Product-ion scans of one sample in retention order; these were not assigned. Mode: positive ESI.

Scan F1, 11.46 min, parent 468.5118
mz,intensity
100.079,4
112.117,4
118.001,5
119.965,7
158.192,5
212.236,4
254.292,6
268.297,6
272.296,37
273.299,5
282.318,5
298.304,4
300.325,38
301.325,5
312.368,7
328.357,6
338.378,30
339.377,4
340.396,29
341.394,9
356.389,17
357.384,6
359.078,4
450.478,4
466.535,100
468.518,7

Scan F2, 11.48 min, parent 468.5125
mz,intensity
169.160,4
184.213,8
185.201,4
212.237,6
255.285,6
272.292,30
273.274,4
273.299,4
280.288,4
282.312,5
282.333,4
284.333,5
298.311,16
300.324,18
314.801,5
316.310,6
338.386,7
339.361,6
340.392,19
341.414,4
356.388,9
357.395,4
380.420,4
385.986,5
411.457,5
424.409,5
466.530,100

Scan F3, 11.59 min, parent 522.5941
mz,intensity
97.106,3
109.107,1
118.126,1
122.112,1
157.041,1
186.171,1
207.000,1
239.240,1
267.268,4
268.294,6
270.313,7
272.309,1
282.237,1
282.308,2
284.331,3
296.332,7
297.340,1
298.300,2
298.354,1
299.309,1
300.328,2
305.046,1
312.355,1
323.325,1
328.350,1
352.358,1
354.376,1
356.385,1
370.401,6
411.163,1
482.367,1
506.561,2
507.561,1
519.575,1
520.580,7
522.595,100

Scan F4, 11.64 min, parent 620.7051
mz,intensity
170.188,1
212.918,1
250.919,1
270.309,1
282.309,1
284.329,1
296.327,1
298.317,1
300.282,2
300.325,9
311.963,1
312.364,2
313.361,1
316.931,1
329.952,1
330.984,1
340.396,1
341.400,1
351.965,1
354.409,1
356.387,2
393.984,1
416.977,1
417.957,1
419.196,1
419.420,1
426.424,1
455.954,1
477.998,4
540.006,5
540.997,1
604.639,2
618.599,1
618.645,2
618.699,4
620.705,100

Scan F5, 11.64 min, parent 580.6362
mz,intensity
95.057,2
198.190,2
234.181,3
239.237,7
251.120,2
254.278,2
257.263,3
267.269,5
268.297,5
273.170,2
282.283,3
282.318,6
283.326,3
284.327,5
295.293,4
296.334,6
300.325,26
301.321,5
302.336,2
310.339,2
312.364,3
324.353,2
324.377,3
325.368,3
338.387,5
341.412,3
342.375,5
426.464,2
562.617,3
577.652,3
578.645,100
580.635,73

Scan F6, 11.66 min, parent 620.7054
mz,intensity
102.130,1
111.085,1
228.980,1
229.125,1
268.299,1
282.312,1
284.314,1
296.326,1
300.328,4
301.330,1
307.146,1
310.344,1
312.365,1
328.360,1
331.964,1
338.378,2
340.294,1
340.386,2
351.957,2
352.352,1
354.367,1
371.971,2
393.975,1
440.455,1
455.996,3
475.988,1
477.991,3
536.623,1
540.000,5
540.996,1
541.033,1
558.018,4
600.638,1
604.627,2
618.685,3
620.706,100

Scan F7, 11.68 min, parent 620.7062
mz,intensity
125.093,1
125.993,1
139.108,1
174.161,1
247.860,1
284.333,1
289.946,1
290.010,1
300.329,5
312.322,1
312.369,2
324.313,1
331.945,2
338.365,1
340.389,2
352.394,1
353.958,1
356.385,1
393.976,1
413.981,2
415.987,1
433.977,1
455.997,1
475.991,1
477.987,4
496.002,1
540.007,8
540.997,1
558.011,3
602.632,1
603.589,1
604.632,2
605.644,1
618.618,1
618.693,3
620.706,100

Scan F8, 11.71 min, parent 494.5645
mz,intensity
114.094,1
153.101,1
184.176,1
238.110,1
239.241,1
242.251,1
267.260,1
270.316,2
282.328,1
283.309,1
284.330,3
300.326,46
300.893,1
301.324,8
334.360,1
338.375,1
363.208,1
381.807,1
478.526,1
492.515,2
492.551,4
494.564,100

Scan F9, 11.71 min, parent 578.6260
mz,intensity
134.095,2
198.219,2
239.238,6
267.266,5
268.274,3
268.302,3
269.294,4
270.318,4
282.285,2
282.318,3
284.325,2
295.303,2
296.326,5
297.334,2
300.324,20
301.332,3
323.329,4
324.302,2
324.362,8
325.368,2
326.376,6
338.378,3
340.327,2
342.369,2
352.392,7
354.372,2
378.426,2
424.436,3
479.212,2
551.568,2
562.600,4
563.625,2
575.629,3
576.359,3
576.644,14
578.626,100

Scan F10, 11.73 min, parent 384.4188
mz,intensity
128.137,4
184.220,5
188.209,5
226.258,5
240.288,7
254.282,82
255.285,8
256.292,15
272.293,100
273.295,29
282.316,4
289.108,4
300.315,5
300.338,5
340.395,8
382.437,59

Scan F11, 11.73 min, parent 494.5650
mz,intensity
124.117,1
187.031,1
200.199,1
215.104,1
223.085,2
226.251,1
228.268,1
242.281,3
267.264,1
282.275,1
282.318,2
283.305,2
284.331,3
296.301,1
300.325,44
301.333,4
302.329,2
305.800,2
313.332,1
324.356,1
340.358,2
340.389,4
352.363,1
352.794,1
353.357,1
370.368,2
478.519,1
492.308,1
492.478,2
492.548,5
494.562,100

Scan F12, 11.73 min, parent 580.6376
mz,intensity
95.094,2
109.106,3
123.118,3
174.192,2
258.278,2
267.265,3
268.299,6
270.296,2
282.312,4
284.331,7
295.148,3
296.327,11
298.299,2
300.322,23
301.325,6
324.362,7
326.370,6
338.385,3
342.292,3
342.368,3
344.346,3
351.185,2
352.392,4
354.377,2
356.399,5
357.386,4
408.456,3
409.215,2
448.038,2
546.266,2
562.619,9
563.616,3
577.653,7
578.646,100
578.830,2
580.637,82

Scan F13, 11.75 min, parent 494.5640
mz,intensity
95.091,4
115.082,2
130.079,2
140.145,2
195.071,2
207.128,2
213.179,2
240.271,3
242.288,5
243.289,2
256.294,2
268.293,2
270.317,6
282.311,2
284.328,4
300.045,2
300.264,2
300.326,56
301.327,6
328.355,2
338.390,2
340.411,2
356.368,2
421.429,2
446.480,2
478.529,1
492.543,6
494.563,100

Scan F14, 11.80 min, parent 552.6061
mz,intensity
109.112,2
123.118,2
267.267,15
268.272,8
272.293,8
282.316,3
284.332,6
296.297,5
296.332,26
297.336,8
298.318,5
298.352,4
300.325,9
301.327,3
314.308,3
338.379,2
356.387,6
357.406,3
396.417,2
534.557,3
534.594,6
535.598,3
549.610,3
550.620,100
552.605,76

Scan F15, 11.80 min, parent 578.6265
mz,intensity
97.107,2
123.120,4
239.240,2
256.292,2
258.284,2
267.266,3
268.269,2
268.297,6
269.301,2
270.315,8
271.320,2
272.314,2
282.316,4
284.329,5
295.299,3
296.324,6
300.324,14
301.336,3
308.265,2
312.366,2
323.322,4
324.324,3
324.359,6
326.380,6
328.362,4
338.331,3
338.379,5
339.371,3
340.390,4
426.476,2
561.600,2
562.621,5
563.643,2
576.533,3
576.654,11
578.629,100

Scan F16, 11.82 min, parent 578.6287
mz,intensity
100.071,2
104.113,2
109.107,3
151.152,2
172.980,2
239.241,5
244.275,2
251.122,2
267.271,2
268.303,4
270.286,3
270.316,2
272.288,2
282.311,2
295.292,3
296.326,9
297.333,2
299.324,3
300.323,25
301.335,3
314.378,3
323.328,3
324.247,3
324.359,5
325.365,3
326.377,5
338.371,2
352.324,2
352.388,6
356.381,2
521.270,2
561.641,2
562.626,5
575.544,2
576.643,11
578.630,100

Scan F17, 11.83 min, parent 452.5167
mz,intensity
99.089,6
108.081,5
138.102,4
144.178,5
156.144,5
195.094,4
251.133,6
253.289,5
254.281,4
258.278,5
272.287,4
282.319,7
284.330,19
300.313,8
328.360,13
329.352,7
338.379,4
339.375,7
340.387,6
354.362,4
364.391,5
394.387,5
450.502,5
452.517,100

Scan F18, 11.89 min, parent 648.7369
mz,intensity
112.119,4
158.078,3
212.168,5
233.122,4
305.140,4
324.316,6
328.356,6
339.202,4
340.383,5
343.224,4
354.365,5
356.359,4
356.391,4
366.375,4
536.607,6
646.725,15
648.736,100

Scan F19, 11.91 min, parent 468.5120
mz,intensity
97.071,9
113.139,6
123.049,5
145.018,5
198.221,5
214.248,7
256.305,8
272.294,12
280.300,6
282.324,8
287.085,6
300.327,24
310.349,9
314.343,7
322.350,8
324.365,7
328.371,8
335.175,5
338.371,6
340.402,12
342.404,6
356.386,8
422.483,8
465.469,6
466.469,15
466.533,100

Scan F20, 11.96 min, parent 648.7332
mz,intensity
121.105,3
181.082,3
240.130,3
284.294,3
311.350,3
322.356,4
326.381,4
328.358,6
338.378,3
340.395,8
356.390,3
370.356,3
450.459,3
632.681,3
646.602,3
646.720,19
648.735,100

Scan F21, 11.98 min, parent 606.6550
mz,intensity
96.097,1
123.119,1
169.196,1
229.028,1
267.265,5
268.268,1
270.312,1
282.314,2
284.324,1
285.296,1
296.332,6
297.329,1
298.285,2
298.360,2
300.324,2
310.345,1
312.685,1
314.305,1
323.323,6
323.370,1
324.333,2
326.378,1
328.354,2
339.297,1
340.398,1
351.359,1
352.394,9
353.399,3
354.372,1
356.388,2
436.981,1
590.653,5
591.654,1
604.431,1
604.669,4
606.655,100

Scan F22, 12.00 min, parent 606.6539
mz,intensity
95.089,1
97.109,1
109.112,1
267.269,6
268.270,1
269.281,1
279.163,1
282.313,1
284.332,3
296.329,9
297.353,1
298.313,1
300.316,1
315.186,1
323.330,7
324.329,1
324.370,1
326.378,1
328.356,1
329.362,1
336.367,1
338.382,1
340.387,2
352.394,4
353.383,1
354.422,1
356.993,1
375.177,1
410.433,1
546.603,1
588.656,1
589.652,1
590.655,2
591.668,1
604.661,3
606.655,100

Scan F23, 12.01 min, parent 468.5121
mz,intensity
137.124,5
158.193,6
183.046,4
183.178,4
252.007,4
254.283,5
255.291,5
257.304,7
282.308,5
284.318,4
296.340,6
300.326,9
301.329,5
338.375,14
339.379,8
340.361,6
340.393,6
356.383,4
369.431,5
381.437,6
403.201,5
466.530,100

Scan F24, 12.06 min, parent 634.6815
mz,intensity
123.119,16
172.004,22
183.099,17
213.076,16
214.996,15
256.262,16
271.942,24
296.292,26
300.326,25
310.314,25
312.330,19
314.301,21
324.358,25
326.388,19
338.381,21
340.393,26
356.387,100
527.942,15
549.594,16
618.676,18
632.703,59

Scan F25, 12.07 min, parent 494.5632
mz,intensity
168.173,1
184.982,1
195.060,1
200.209,1
200.237,1
212.238,1
223.891,2
224.900,2
226.895,2
242.285,5
243.283,2
256.302,2
267.274,1
269.304,1
270.311,1
273.797,2
282.309,1
284.334,5
296.297,3
296.334,2
300.273,2
300.321,9
301.329,4
318.795,2
324.330,2
336.796,4
338.372,3
340.385,2
352.844,2
354.813,2
363.799,1
381.792,4
492.078,2
492.513,2
492.547,6
494.564,100

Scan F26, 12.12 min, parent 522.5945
mz,intensity
97.107,1
109.108,1
125.138,1
139.053,1
156.176,1
176.090,1
198.132,1
213.245,1
214.261,1
239.234,3
240.241,1
240.269,1
256.290,1
267.269,2
268.265,1
268.300,10
269.304,1
270.315,5
271.321,2
279.166,1
282.316,1
284.333,4
288.122,1
289.139,1
296.329,5
297.335,2
324.367,1
328.362,2
352.387,1
370.413,1
474.125,1
482.985,1
506.556,2
520.530,1
520.580,8
522.594,100

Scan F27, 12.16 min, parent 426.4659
mz,intensity
143.165,3
164.940,3
184.892,2
212.238,3
254.289,11
255.286,2
272.294,100
273.297,16
283.317,3
285.343,3
292.139,2
294.008,2
296.330,3
300.328,13
301.331,5
319.196,3
324.360,3
338.375,52
339.379,22
340.393,5
356.391,30
357.385,14
383.437,2
424.487,66
426.466,7

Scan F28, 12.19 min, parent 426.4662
mz,intensity
144.177,4
170.195,4
221.916,5
224.921,4
226.249,5
242.844,5
264.970,4
268.296,6
272.295,62
273.270,4
273.297,11
282.311,4
292.979,5
294.907,4
300.326,10
311.353,4
338.378,36
339.384,11
340.386,11
341.400,4
356.386,26
357.390,4
424.353,6
424.488,100
426.467,10

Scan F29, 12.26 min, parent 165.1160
mz,intensity
106.070,9
107.060,17
109.062,6
110.077,6
123.035,6
123.070,6
123.086,6
124.091,100
125.079,16
125.098,6
148.087,12
149.092,7
161.069,6
163.097,21

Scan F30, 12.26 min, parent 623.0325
mz,intensity
123.999,4
158.970,5
204.979,5
216.923,13
226.951,9
248.981,10
269.938,10
274.935,5
287.947,5
289.943,5
310.991,4
311.941,6
329.958,5
331.954,12
332.943,5
333.950,5
351.958,13
353.953,4
373.963,4
391.975,5
393.974,18
398.966,5
413.976,17
414.979,4
415.972,20
435.980,4
455.986,27
457.978,9
475.994,27
477.990,47
478.985,7
540.005,100
541.004,17
558.017,28
620.710,12
623.031,79

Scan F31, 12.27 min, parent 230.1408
mz,intensity
107.065,27
108.051,2
108.069,5
123.079,3
124.090,36
125.093,2
133.069,2
138.978,2
148.090,60
149.087,28
161.087,3
171.075,2
172.048,2
172.088,17
173.085,3
186.113,3
187.101,2
189.082,4
189.114,44
190.096,5
190.115,4
207.004,2
212.087,2
212.237,3
228.133,2
228.263,2
230.142,100

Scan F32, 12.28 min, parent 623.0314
mz,intensity
125.997,6
158.969,8
185.951,5
204.975,5
216.923,10
226.950,15
245.933,6
274.935,6
287.945,5
289.944,5
290.006,4
290.922,5
309.950,5
311.941,4
331.951,13
349.964,7
351.960,9
352.935,4
353.957,6
373.964,6
393.968,19
395.963,4
413.969,11
415.971,21
416.954,5
455.987,13
456.990,4
457.978,4
475.996,14
477.990,34
540.004,100
541.006,12
558.016,33
559.025,7
620.707,9
623.032,79

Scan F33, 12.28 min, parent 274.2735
mz,intensity
125.095,5
148.089,7
188.113,6
189.117,8
203.188,5
205.077,6
214.122,6
216.114,5
228.237,5
230.139,19
230.243,5
254.247,9
256.266,16
259.081,5
272.242,5
274.273,100

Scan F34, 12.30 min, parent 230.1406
mz,intensity
104.056,2
107.065,35
108.069,2
122.061,3
124.091,53
125.092,4
140.061,3
146.062,2
147.096,6
148.059,2
148.091,43
149.060,2
149.086,27
150.077,2
163.084,2
172.091,11
173.077,2
184.220,2
189.116,14
190.115,7
201.127,2
212.244,2
213.115,6
218.131,2
230.140,100

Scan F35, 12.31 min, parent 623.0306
mz,intensity
204.976,5
216.929,11
226.951,10
245.939,4
247.936,4
267.941,4
274.933,5
287.954,4
289.943,3
290.925,4
291.941,6
309.948,4
311.951,4
329.954,6
331.957,9
349.969,5
351.960,5
352.940,7
353.954,4
373.976,4
391.973,5
393.968,19
413.974,14
415.975,11
455.987,17
456.997,4
457.981,8
475.993,19
477.986,43
478.999,5
540.007,100
541.011,14
558.016,31
559.023,5
620.697,4
623.032,88

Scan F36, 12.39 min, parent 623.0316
mz,intensity
125.995,4
204.974,4
247.931,4
269.934,4
287.949,7
289.944,6
290.928,3
291.939,5
311.947,4
331.954,10
351.959,8
353.958,4
373.962,6
393.970,24
395.964,6
411.978,4
413.979,17
415.972,13
455.986,21
457.982,7
475.991,23
477.987,40
478.985,5
540.004,100
541.008,11
558.016,35
623.031,93

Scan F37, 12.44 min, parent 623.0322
mz,intensity
204.975,4
269.937,4
287.947,5
289.944,9
291.940,5
329.954,4
331.953,11
333.951,4
349.963,5
351.959,10
353.954,5
393.968,23
395.964,5
413.977,14
415.972,13
455.987,19
457.982,7
475.992,22
477.988,40
540.006,100
541.009,12
558.016,32
559.020,5
623.031,98

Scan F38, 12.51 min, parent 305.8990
mz,intensity
107.066,5
113.064,4
129.890,4
131.980,5
150.984,6
155.866,5
157.077,4
162.862,5
162.882,5
172.864,5
178.868,4
180.870,4
182.881,4
189.880,5
198.901,10
200.871,9
207.901,5
215.905,19
224.896,14
225.108,4
225.900,4
226.894,100
227.840,4
227.900,4
228.900,5
231.059,4
231.901,4
235.017,5
238.043,5
251.881,4
251.912,4
253.886,14
254.885,13
259.901,6
264.884,5
280.907,4

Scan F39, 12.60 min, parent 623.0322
mz,intensity
125.995,4
269.938,4
289.944,7
290.928,4
291.937,5
331.953,14
351.961,9
353.955,4
373.963,4
393.970,21
413.974,14
415.971,15
455.986,19
457.982,8
475.993,23
477.989,43
478.987,4
540.006,97
541.008,11
558.016,35
559.020,4
623.032,100

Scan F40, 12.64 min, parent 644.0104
mz,intensity
128.046,10
138.993,6
192.911,7
214.921,11
228.929,6
250.947,7
282.883,7
309.944,6
317.008,6
318.778,8
320.984,8
324.859,8
328.857,7
383.257,7
393.964,9
408.706,8
408.771,6
434.008,7
455.978,9
458.244,7
466.774,6
501.176,6
509.185,6
509.738,9
539.987,6
540.358,6
564.728,6
582.024,13
601.885,7
602.023,31
603.030,10
604.043,8
622.035,19
624.074,7
637.975,15
644.012,100

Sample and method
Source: Trachymyrmex septentrionalis
Mass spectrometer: impact
Treatment: control (PBS)
Material: ant
Extract: dichloromethane-methanol 2:1
Project: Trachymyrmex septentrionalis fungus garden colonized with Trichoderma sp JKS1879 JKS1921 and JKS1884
